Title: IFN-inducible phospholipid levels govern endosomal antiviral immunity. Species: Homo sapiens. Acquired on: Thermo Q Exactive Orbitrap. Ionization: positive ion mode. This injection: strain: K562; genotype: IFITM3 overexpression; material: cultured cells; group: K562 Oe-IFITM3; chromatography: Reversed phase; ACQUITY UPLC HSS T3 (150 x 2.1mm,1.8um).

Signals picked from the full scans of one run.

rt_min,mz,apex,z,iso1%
6.96,375.394,2.6e4,-,-
6.96,637.305,2.3e4,-,-
6.96,518.405,2.0e4,-,-
6.96,351.002,1.1e4,-,-
6.96,636.459,9.5e3,-,-
6.96,416.373,8.1e3,-,-
6.96,344.985,7.8e3,-,-
6.96,140.991,6.5e3,-,-
6.96,243.196,6.2e3,-,-
6.99,730.567,3.4e4,1,43
6.99,522.473,1.6e4,-,-
6.99,473.324,1.1e4,-,-
6.99,214.253,1.0e4,-,-
6.99,197.211,8.4e3,-,-
6.99,192.138,7.4e3,-,-
6.99,360.362,7.1e4,1,30
6.99,284.331,3.8e4,1,21
6.99,855.586,8.9e3,-,-
6.99,225.185,7.7e3,-,-
6.99,177.139,6.9e3,-,-
7.02,300.290,2.7e4,-,-
7.02,513.388,2.2e4,-,-
7.02,1008.741,1.1e4,-,-
7.03,427.389,1.5e4,-,-
7.03,187.144,9.8e3,-,-
7.03,157.097,7.6e3,-,-
7.03,365.105,7.6e3,-,-
7.03,306.204,7.6e3,-,-
7.03,244.191,7.5e3,-,-
7.03,248.237,7.3e3,-,-
7.03,311.294,6.6e3,-,-
7.03,136.022,6.5e3,-,-
7.05,430.271,1.1e4,-,-
7.05,169.177,8.3e3,-,-
7.05,425.287,7.4e3,-,-
7.05,172.170,7.0e3,-,-
7.06,170.129,8.6e4,-,-
7.06,686.541,4.5e4,1,40
7.06,491.374,1.4e4,-,-
7.06,488.324,1.3e4,-,-
7.06,301.211,1.2e4,-,-
7.06,297.279,9.7e3,-,-
7.06,210.197,8.3e3,-,-
7.06,182.165,7.5e3,-,-
7.06,166.123,7.4e3,-,-
7.06,139.087,6.9e3,-,-
7.08,546.353,3.7e4,1,34
7.08,330.337,1.7e4,-,-
7.08,964.714,1.0e4,-,-
7.08,234.218,7.3e3,-,-
7.09,391.342,2.7e4,-,-
7.09,134.118,1.6e4,-,-
7.09,132.084,1.5e4,-,-
7.09,141.092,9.9e3,-,-
7.09,185.129,7.4e3,-,-
7.09,168.113,7.4e3,-,-
7.09,456.352,6.1e3,-,-
7.11,408.368,8.0e4,1,29
7.11,413.324,3.4e4,-,-
7.11,478.446,1.6e4,-,-
7.12,449.395,7.2e4,1,25
7.12,132.133,3.0e4,-,-
7.12,416.348,2.5e4,1,31
7.12,200.165,1.7e4,-,-
7.12,920.687,1.3e4,-,-
7.12,490.374,8.5e3,-,-
7.12,332.291,7.0e3,-,-
7.12,242.284,6.6e3,-,-
7.12,314.269,6.5e3,-,-
7.12,237.221,6.5e3,-,-
7.12,167.034,6.1e3,-,-
7.14,642.515,5.3e4,1,43
7.15,238.228,7.2e3,-,-
7.15,232.145,7.1e3,-,-
7.15,178.159,6.6e3,-,-
7.17,447.347,1.0e4,-,-
7.18,876.662,2.1e4,-,-
7.18,216.160,7.3e3,-,-
7.18,466.910,6.2e3,-,-
7.18,214.180,6.0e3,-,-
7.20,595.202,2.6e4,-,-
7.20,371.101,2.1e4,-,-
7.20,493.400,9.4e3,-,-
7.20,311.294,8.4e3,-,-
7.20,417.336,7.6e3,-,-
7.20,183.194,6.7e3,-,-
7.20,221.233,6.5e3,-,-
7.21,554.176,3.4e4,-,-
7.21,132.133,3.3e4,-,-
7.21,270.279,3.0e4,-,-
7.21,141.133,1.9e4,-,-
7.21,482.324,1.6e4,-,-
7.21,127.119,1.1e4,-,-
7.21,791.560,1.0e4,-,-
7.21,898.608,9.0e3,-,-
7.21,225.149,7.8e3,-,-
7.21,252.228,7.1e3,-,-
7.21,136.087,6.8e3,-,-
7.21,231.186,5.7e3,-,-
7.23,598.489,6.4e4,1,30
7.23,552.402,1.7e4,-,-
7.23,263.237,7.6e3,-,-
7.23,172.170,6.2e3,-,-
7.24,354.337,6.2e4,1,23
7.24,405.369,4.7e4,1,23
7.24,336.326,4.4e4,1,28
7.24,376.319,3.5e4,1,30
7.24,769.546,1.5e4,2,85
7.24,441.441,1.1e4,-,-
7.24,151.097,1.1e4,-,-
7.24,270.206,1.1e4,-,-
7.24,344.984,7.8e3,-,-
7.24,295.300,7.7e3,-,-
7.24,435.379,7.2e3,-,-
7.24,167.107,7.0e3,-,-
7.24,247.004,6.5e3,-,-
7.24,248.237,6.0e3,-,-
7.24,241.180,5.8e3,-,-
7.26,364.342,1.7e4,-,-
7.26,144.928,1.2e4,-,-
7.26,151.123,6.3e3,-,-
7.27,369.298,9.7e3,-,-
7.27,551.355,7.1e3,-,-
7.27,235.170,6.3e3,-,-
7.27,167.034,6.2e3,-,-
7.29,747.534,1.9e4,2,78
7.29,197.211,8.6e3,-,-
7.29,168.175,8.6e3,-,-
7.29,183.149,7.8e3,-,-
7.29,273.167,6.6e3,-,-
7.29,227.164,6.3e3,-,-
7.30,131.154,3.7e4,-,-
7.30,162.128,1.9e4,-,-
7.30,239.248,1.7e4,-,-
7.30,788.610,1.6e4,-,-
7.30,302.944,9.1e3,-,-
7.30,612.984,8.7e3,-,-
7.30,137.107,8.5e3,-,-
7.30,237.137,8.2e3,-,-
7.30,211.194,7.7e3,-,-
7.30,332.894,7.4e3,-,-
7.30,167.118,6.9e3,-,-
7.30,223.154,6.2e3,-,-
7.32,554.463,7.0e4,1,31
7.32,132.134,3.4e4,-,-
7.32,400.351,6.3e3,-,-
7.33,725.520,3.6e4,2,69
7.33,141.133,1.9e4,-,-
7.33,171.132,8.4e3,-,-
7.33,855.585,8.0e3,-,-
7.35,155.148,2.5e4,-,-
7.35,349.238,1.1e4,-,-
7.35,203.034,7.4e3,-,-
7.35,185.129,6.9e3,-,-
7.35,490.374,6.5e3,-,-
7.36,703.507,3.4e4,2,75
7.36,347.316,1.3e4,-,-
7.36,392.288,1.1e4,-,-
7.36,299.258,8.9e3,-,-
7.38,353.266,7.3e4,1,14
7.38,331.284,1.4e4,-,-
7.38,446.237,1.0e4,-,-
7.39,313.274,2.5e4,-,-
7.39,235.250,2.1e4,-,-
7.39,744.583,1.5e4,-,-
7.39,249.267,1.4e4,-,-
7.39,169.177,9.0e3,-,-
7.39,333.335,6.8e3,-,-
7.39,297.279,5.9e3,-,-
7.41,681.494,3.5e4,2,81
7.41,282.279,1.8e4,-,-
7.41,257.267,9.0e3,-,-
7.41,196.181,8.6e3,-,-
7.41,183.194,6.9e3,-,-
7.41,175.985,5.9e3,-,-
7.42,510.437,6.0e4,1,33
7.42,132.133,3.2e4,-,-
7.42,790.557,1.2e4,-,-
7.42,181.122,6.6e3,-,-
7.42,262.150,6.4e3,-,-
7.42,204.175,6.0e3,-,-
7.42,680.483,5.8e3,-,-
7.44,225.185,7.7e3,-,-
7.44,266.244,6.6e3,-,-
7.44,241.180,5.7e3,-,-
7.45,430.389,7.5e4,1,26
7.45,659.481,4.6e4,2,75
7.45,700.556,1.6e4,-,-
7.45,216.053,6.6e3,-,-
7.47,179.175,7.9e3,-,-
7.47,374.363,7.4e3,-,-
7.47,202.974,6.1e3,-,-
7.48,637.468,4.0e4,2,62
7.48,303.289,1.0e4,-,-
7.48,171.113,7.2e3,-,-
7.48,447.347,6.6e3,-,-
7.50,132.134,2.7e4,-,-
7.51,460.363,2.4e4,-,-
7.51,465.319,1.4e4,-,-
7.51,425.326,1.3e4,-,-
7.51,501.390,1.2e4,-,-
7.51,164.128,1.1e4,-,-
7.51,184.889,8.5e3,-,-
7.53,466.410,3.3e4,-,-
7.53,471.366,1.5e4,-,-
7.53,372.319,9.7e3,-,-
7.54,615.455,4.0e4,2,68
7.54,393.298,2.5e4,-,-
7.54,656.530,1.8e4,-,-
7.54,507.437,1.5e4,-,-
7.54,413.362,1.2e4,-,-
7.54,151.123,7.0e3,-,-
7.56,136.087,7.0e3,-,-
7.56,285.225,6.9e3,-,-
7.56,256.227,6.7e3,-,-
7.57,282.949,7.7e3,-,-
7.57,182.165,7.1e3,-,-
7.57,141.186,7.1e3,-,-
7.57,218.190,6.9e3,-,-
7.57,225.196,6.3e3,-,-
7.59,593.442,4.2e4,2,70
7.59,132.143,3.6e4,-,-
7.59,308.295,1.5e4,-,-
7.59,421.335,7.2e3,-,-
7.59,172.170,6.6e3,-,-
7.59,196.189,5.9e3,-,-
7.60,473.431,5.2e4,1,41
7.60,400.379,4.9e4,1,28
7.60,226.180,3.5e4,-,-
7.60,250.178,3.4e4,-,-
7.60,487.447,3.2e4,-,-
7.60,424.282,3.1e4,1,39
7.60,209.154,2.8e4,-,-
7.60,270.243,2.6e4,-,-
7.60,175.148,1.7e4,-,-
7.60,227.212,1.5e4,-,-
7.60,266.173,1.5e4,-,-
7.60,169.177,1.1e4,-,-
7.60,229.180,1.0e4,-,-
7.60,227.164,8.2e3,-,-
7.62,173.133,1.6e4,-,-
7.62,363.955,7.7e3,-,-
7.62,203.034,7.2e3,-,-
7.62,223.229,7.2e3,-,-
7.62,183.194,6.6e3,-,-
7.63,571.429,5.6e4,2,53
7.63,612.504,2.5e4,-,-
7.63,155.149,2.2e4,-,-
7.63,1124.823,1.6e4,-,-
7.63,144.102,8.4e3,-,-
7.63,263.237,7.5e3,-,-
7.65,422.384,1.8e4,-,-
7.66,463.410,1.6e4,-,-
7.66,223.169,9.5e3,-,-
7.66,225.149,7.4e3,-,-
7.66,855.586,6.9e3,-,-
7.66,192.138,6.9e3,-,-
7.66,136.022,6.2e3,-,-
7.68,549.416,4.0e4,2,47
7.68,333.335,7.0e3,-,-
7.69,1080.798,1.6e4,-,-
7.69,370.295,8.6e3,-,-
7.69,165.139,7.1e3,-,-
7.69,241.180,6.0e3,-,-
7.71,568.478,2.0e4,-,-
7.71,344.984,6.7e3,-,-
7.71,183.194,6.4e3,-,-
7.71,223.154,6.2e3,-,-
7.72,527.403,3.3e4,2,48
7.72,1036.771,1.8e4,-,-
7.72,385.235,1.2e4,-,-
7.72,169.177,1.0e4,-,-
7.72,421.306,1.0e4,-,-
7.72,265.956,6.7e3,-,-
7.72,155.165,6.0e3,-,-
7.72,189.139,5.7e3,-,-
7.74,172.170,6.2e3,-,-
7.74,232.145,6.1e3,-,-
7.75,363.253,5.1e4,1,23
7.75,132.096,1.1e4,-,-
7.75,289.128,6.7e3,-,-
7.77,141.091,1.1e4,-,-
7.78,155.148,2.9e4,-,-
7.78,992.744,2.2e4,-,-
7.78,419.384,1.2e4,-,-
7.78,253.264,1.0e4,-,-
7.78,263.170,8.8e3,-,-
7.78,163.123,6.3e3,-,-
7.80,505.389,2.4e4,2,59
7.80,385.331,1.3e4,-,-
7.80,183.177,6.8e3,-,-
7.81,524.452,1.9e4,-,-
7.81,407.313,1.8e4,-,-
7.81,302.945,7.4e3,-,-
7.81,338.341,7.0e3,-,-
7.81,333.334,6.2e3,-,-
7.83,182.190,3.4e4,1,21
7.83,271.227,3.2e4,-,-
7.83,270.243,2.4e4,-,-
7.83,175.148,2.0e4,-,-
7.83,235.228,2.0e4,-,-
7.83,173.132,1.8e4,-,-
7.83,287.222,1.3e4,-,-
7.83,249.243,1.2e4,-,-
7.83,181.159,1.2e4,-,-
7.83,191.143,1.2e4,-,-
7.83,488.394,1.1e4,-,-
7.83,132.147,8.5e3,-,-
7.83,208.170,7.6e3,-,-
7.83,227.164,7.6e3,-,-
7.83,166.123,6.8e3,-,-
7.84,244.191,9.7e4,1,17
7.84,473.431,5.8e4,1,34
7.84,250.178,5.3e4,-,-
7.84,226.180,4.1e4,-,-
7.84,424.282,3.1e4,1,35
7.84,266.173,2.8e4,-,-
7.84,209.154,2.7e4,-,-
7.84,948.719,2.7e4,1,49
7.84,487.447,2.7e4,-,-
7.84,417.336,2.5e4,-,-
7.84,163.148,2.3e4,-,-
7.84,193.159,2.2e4,-,-
7.84,439.318,2.2e4,-,-
7.84,483.376,2.1e4,-,-
7.84,211.169,1.8e4,-,-
7.84,362.302,1.6e4,-,-
7.84,221.175,1.6e4,-,-
7.84,229.180,9.7e3,-,-
7.84,476.307,9.3e3,-,-
7.84,199.169,8.0e3,-,-
7.84,186.079,7.6e3,-,-
7.84,288.253,6.5e3,-,-
7.84,153.091,6.4e3,-,-
7.84,129.130,6.4e3,-,-
7.86,399.326,6.1e4,1,35
7.86,334.310,2.2e4,-,-
7.86,669.221,2.2e4,-,-
7.86,241.216,1.8e4,-,-
7.86,628.194,1.7e4,-,-
7.86,493.349,8.1e3,-,-
7.86,129.110,7.3e3,-,-
7.87,328.321,1.5e4,-,-
7.87,237.137,7.1e3,-,-
7.87,258.138,5.9e3,-,-
7.87,447.346,5.9e3,-,-
7.90,904.692,2.3e4,-,-
7.90,225.148,7.3e3,-,-
7.90,165.139,7.1e3,-,-
7.92,239.978,8.9e3,-,-
7.92,202.974,7.7e3,-,-
7.93,134.143,1.2e4,-,-
7.93,314.269,7.2e3,-,-
7.95,388.393,1.2e4,-,-
7.96,860.666,2.3e4,1,76
7.96,272.186,1.0e4,-,-
7.96,398.362,7.0e3,-,-
7.96,183.102,6.8e3,-,-
7.96,213.148,6.6e3,-,-
7.98,564.887,7.9e3,-,-
7.98,171.132,7.8e3,-,-
7.98,228.159,5.6e3,-,-
7.99,134.100,3.5e4,-,-
7.99,277.176,7.5e3,-,-
7.99,283.175,7.2e3,-,-
7.99,183.149,7.1e3,-,-
7.99,164.143,6.2e3,-,-
8.01,458.302,2.3e4,-,-
8.01,516.356,2.3e4,-,-
8.01,329.242,1.5e4,-,-
8.01,242.248,1.3e4,-,-
8.01,169.177,1.1e4,-,-
8.01,273.167,8.6e3,-,-
8.01,238.228,8.4e3,-,-
8.01,214.180,7.0e3,-,-
8.02,816.640,2.7e4,1,50
8.02,457.304,1.0e4,-,-
8.02,132.122,8.9e3,-,-
8.02,232.145,7.8e3,-,-
8.02,299.258,7.6e3,-,-
8.02,502.409,7.5e3,-,-
8.02,556.441,7.5e3,-,-
8.02,185.129,7.1e3,-,-
8.02,195.088,6.5e3,-,-
8.04,155.107,9.2e3,-,-
8.04,179.175,9.0e3,-,-
8.04,221.233,8.4e3,-,-
8.04,230.140,5.7e3,-,-
8.05,284.295,2.0e4,-,-
8.07,644.932,1.1e4,-,-
8.07,257.211,6.7e3,-,-
8.08,423.308,1.5e4,-,-
8.08,476.306,8.2e3,-,-
8.08,285.225,7.8e3,-,-
8.08,441.261,6.9e3,-,-
8.08,304.900,6.5e3,-,-
8.10,772.614,2.4e4,1,63
8.10,133.144,1.4e4,-,-
8.10,223.229,8.1e3,-,-
8.10,153.091,6.1e3,-,-
